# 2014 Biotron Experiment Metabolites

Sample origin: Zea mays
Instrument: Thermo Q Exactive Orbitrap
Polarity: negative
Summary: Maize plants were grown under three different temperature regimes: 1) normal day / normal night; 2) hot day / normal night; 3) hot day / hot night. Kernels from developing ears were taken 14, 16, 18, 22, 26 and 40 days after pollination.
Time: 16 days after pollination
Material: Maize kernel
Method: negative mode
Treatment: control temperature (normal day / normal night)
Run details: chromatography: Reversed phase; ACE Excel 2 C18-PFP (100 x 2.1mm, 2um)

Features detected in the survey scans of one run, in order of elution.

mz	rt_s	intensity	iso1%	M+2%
330.1662	425	2.3e4	-	-
78.9580	426	5.5e4	-	-
110.0358	426	2.7e4	-	-
89.0238	427	2.2e5	-	-
120.0123	427	1.2e5	-	-
475.1469	427	5.3e4	-	-
368.0789	427	4.7e4	-	-
219.8923	427	4.3e4	-	-
142.9960	427	4.1e4	-	-
331.1044	427	1.8e5	14	-
315.0727	427	1.3e5	14	-
377.1095	427	1.2e5	22	-
231.9319	427	8.3e4	-	-
154.9282	427	6.2e4	-	-
300.0916	427	5.5e4	-	-
388.8740	427	3.8e4	-	-
207.9305	428	4.7e4	-	-
237.0764	428	4.3e4	-	-
343.1033	428	2.8e4	-	-
445.0960	428	2.8e4	-	-
88.0036	429	1.0e5	-	-
368.0990	429	9.9e4	18	-
303.0070	429	5.1e4	-	-
229.0033	429	4.8e4	-	-
414.1030	429	3.6e4	-	-
283.0822	429	3.0e4	-	-
436.0864	429	2.4e4	-	-
370.9938	429	2.4e4	-	-
431.1192	429	2.3e4	-	-
366.0828	429	2.3e4	-	-
156.9252	429	2.3e4	-	-
167.0325	430	2.1e5	-	-
235.0194	430	1.6e5	-	-
213.0377	430	1.3e5	-	-
189.0398	430	1.1e5	6	-
296.9901	430	3.7e4	-	-
233.1025	430	3.2e4	-	-
217.1075	430	2.5e4	-	-
375.0934	430	1.5e5	16	-
459.1106	430	1.0e5	17	-
235.9259	430	5.1e4	-	-
465.0614	430	3.9e4	-	-
187.0611	430	3.3e4	-	-
527.0963	430	3.2e4	-	-
453.0916	430	3.1e4	-	-
382.1013	430	2.4e4	-	-
397.0749	431	1.4e5	18	-
158.0820	431	9.5e4	-	-
261.0068	431	4.2e4	-	-
180.9231	431	4.0e4	-	-
194.9665	431	3.6e4	-	-
186.9387	431	3.0e4	-	-
166.9082	431	2.6e4	-	-
182.9209	431	2.6e4	-	-
403.5548	432	1.0e5	13	-
130.9655	432	3.3e4	-	-
184.0615	433	2.2e5	10	-
314.0705	433	7.1e4	-	-
252.0493	433	3.4e4	-	-
227.1040	433	2.9e4	-	-
336.0529	433	2.5e4	-	-
347.0986	433	2.4e4	-	-
349.0694	434	3.0e5	14	32
517.0549	434	2.0e5	17	-
443.0512	434	2.0e5	20	-
371.0506	434	1.6e5	-	-
411.0710	434	1.4e5	-	-
627.1935	434	1.3e5	42	-
511.0359	434	1.2e5	20	-
649.1739	434	1.1e5	37	-
486.6697	434	1.1e5	38	-
151.0400	434	1.0e5	-	-
433.0504	434	7.3e4	-	-
107.0500	434	7.2e4	-	-
579.0231	434	7.2e4	-	-
439.0377	434	6.3e4	-	-
339.1201	434	5.7e4	-	-
373.0479	434	4.9e4	-	-
717.1621	434	4.4e4	-	-
413.0182	434	4.3e4	-	-
461.1283	434	3.9e4	-	-
421.0263	434	3.7e4	-	-
497.6621	434	3.6e4	-	-
647.0145	434	3.0e4	-	-
974.3500	434	2.9e4	-	-
397.0523	434	2.9e4	-	-
109.0408	434	2.4e4	-	-
441.0334	434	2.3e4	-	-
585.0425	435	6.1e4	-	-
454.5725	435	4.4e4	-	-
501.0384	435	3.4e4	-	-
481.0066	435	3.3e4	-	-
465.0338	435	3.1e4	-	-
71.0131	435	2.3e4	-	-
106.0408	435	2.7e4	-	-
389.1090	435	2.6e4	-	-
507.0268	435	2.4e4	-	-
551.1925	435	2.4e4	-	-
199.0070	436	5.2e4	-	-
367.0628	436	4.7e4	-	-
413.0703	436	3.7e4	-	-
259.1293	436	2.8e4	-	-
299.0763	437	3.2e5	16	-
190.0546	437	2.3e5	-	-
345.1197	437	1.3e5	-	-
256.0260	437	5.2e4	-	-
219.1239	437	3.5e4	-	-
324.0133	437	2.5e4	-	-
598.1371	438	1.1e5	-	-
198.0771	438	4.1e4	-	-
404.0562	438	2.7e4	-	-
413.1058	438	2.3e4	-	-
92.0066	439	2.2e5	-	-
206.0451	439	1.8e5	-	-
192.9276	439	3.7e4	-	-
146.9231	439	3.1e4	-	-
274.0336	439	5.2e4	-	-
176.9521	439	3.3e4	-	-
420.9073	439	2.5e4	-	-
189.0768	440	2.0e5	7	-
126.9794	440	1.6e5	-	-
219.0871	440	1.0e5	-	-
388.0897	440	8.0e4	-	-
211.0585	440	6.0e4	-	-
185.0929	440	2.8e4	-	-
169.0506	440	2.6e4	-	-
287.0751	440	2.6e4	-	-
229.0690	441	1.4e5	10	-
343.1034	441	6.7e4	27	-
373.1135	441	4.8e4	-	-
297.0557	441	3.3e4	-	-
427.0852	442	9.2e4	15	-
249.9636	442	6.7e4	-	-
493.6592	442	4.0e4	73	-
495.0717	442	3.0e4	-	-
405.1035	442	2.8e4	-	-
243.9462	443	6.8e4	-	-
78.9580	443	5.0e4	-	-
414.1033	443	3.6e4	-	-
251.0560	443	2.8e4	-	-
175.9595	444	1.5e5	-	-
311.9353	444	3.6e4	-	-
598.1375	445	9.7e4	28	-
124.9838	445	4.3e4	-	-
475.1478	445	2.8e4	-	-
462.8794	445	2.5e4	-	-
232.1190	445	2.3e4	-	-
232.9436	446	1.9e5	-	-
332.0596	446	1.7e5	14	41
410.0765	446	1.6e5	17	-
178.9485	446	1.0e5	-	-
259.1293	446	9.2e4	-	-
264.0551	446	3.8e4	-	-
362.8742	446	2.5e4	-	-
378.9191	447	2.5e5	-	-
134.0470	447	1.9e5	6	-
384.9358	447	1.4e5	-	-
296.0821	447	1.3e5	-	-
446.9050	447	8.6e4	-	-
198.8941	447	8.3e4	-	-
166.9245	447	8.3e4	-	-
320.8859	447	7.1e4	-	-
452.9225	447	6.6e4	-	-
140.9861	447	3.7e4	-	-
250.9643	447	2.6e4	-	-
281.1124	447	2.2e4	-	-
258.9157	447	2.3e5	-	-
326.9039	447	1.6e5	-	-
304.9139	447	1.4e5	-	-
226.9660	447	1.3e5	-	-
128.9595	447	8.2e4	-	-
197.0432	447	6.3e4	-	-
78.9581	447	5.5e4	-	-
160.9764	447	5.1e4	-	-
159.9790	447	4.8e4	21	-
294.9524	447	4.6e4	-	-
234.9118	447	3.5e4	-	-
246.9361	447	2.9e4	-	-
337.1513	448	1.7e5	12	-
410.0729	448	1.5e5	18	-
93.0075	448	1.0e5	-	-
88.0036	448	9.6e4	-	-
186.9290	448	5.5e4	-	-
405.1360	448	4.6e4	-	-
514.8928	448	3.4e4	-	-
182.9885	448	3.4e4	-	-
244.9485	448	2.7e4	-	-
486.1564	448	2.7e4	-	-
384.8832	448	2.5e4	-	-
254.0643	448	2.3e4	-	-
232.0827	449	1.1e5	-	-
306.9193	449	8.7e4	-	-
154.9955	449	5.3e4	-	-
216.0873	449	2.9e4	-	-
288.9367	449	2.8e4	-	-
520.9101	449	2.6e4	-	-
264.9349	449	2.6e4	-	-
91.0929	450	2.8e4	-	-
558.2052	450	2.6e4	-	-
372.9019	450	7.5e4	-	-
